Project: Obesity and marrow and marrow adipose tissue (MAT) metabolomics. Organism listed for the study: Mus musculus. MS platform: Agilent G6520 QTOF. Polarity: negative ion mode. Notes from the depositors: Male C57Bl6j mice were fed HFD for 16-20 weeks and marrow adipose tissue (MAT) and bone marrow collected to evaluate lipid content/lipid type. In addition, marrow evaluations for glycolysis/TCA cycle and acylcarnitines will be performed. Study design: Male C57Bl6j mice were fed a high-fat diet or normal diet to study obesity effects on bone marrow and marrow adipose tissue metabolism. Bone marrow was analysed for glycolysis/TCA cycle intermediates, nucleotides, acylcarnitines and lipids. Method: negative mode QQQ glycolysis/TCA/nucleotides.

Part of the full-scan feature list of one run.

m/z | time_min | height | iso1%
356.998 | 18.32 | 3.2e2 | -
475.292 | 18.34 | 4.5e2 | -
471.263 | 18.34 | 4.4e2 | -
581.360 | 18.34 | 3.8e2 | -
475.843 | 18.34 | 3.2e2 | -
314.907 | 18.36 | 7.8e2 | -
502.274 | 18.36 | 6.8e2 | -
395.869 | 18.36 | 6.0e2 | -
404.011 | 18.36 | 5.4e2 | -
605.347 | 18.36 | 3.7e2 | -
279.233 | 18.37 | 7.3e2 | -
329.095 | 18.37 | 4.6e2 | -
136.892 | 18.37 | 4.3e2 | -
499.284 | 18.41 | 6.9e2 | -
446.241 | 18.41 | 6.5e2 | -
458.228 | 18.41 | 5.3e2 | -
156.943 | 18.41 | 3.1e2 | -
313.055 | 18.42 | 7.3e2 | -
371.874 | 18.42 | 5.5e2 | -
506.296 | 18.42 | 4.7e2 | -
276.933 | 18.42 | 3.5e2 | -
514.295 | 18.44 | 4.1e2 | -
363.084 | 18.44 | 3.9e2 | -
420.225 | 18.44 | 3.9e2 | -
330.922 | 18.46 | 8.1e2 | -
306.074 | 18.46 | 5.1e2 | -
375.183 | 18.46 | 3.9e2 | -
316.065 | 18.46 | 3.6e2 | -
663.350 | 18.47 | 5.3e2 | -
474.252 | 18.47 | 4.1e2 | -
435.284 | 18.49 | 3.8e2 | -
421.221 | 18.51 | 4.8e2 | -
339.039 | 18.52 | 6.7e2 | -
440.873 | 18.52 | 5.1e2 | -
447.271 | 18.52 | 4.7e2 | -
699.351 | 18.52 | 4.3e2 | -
664.344 | 18.52 | 3.5e2 | -
332.917 | 18.52 | 3.3e2 | -
313.908 | 18.54 | 7.6e2 | -
402.997 | 18.54 | 6.6e2 | -
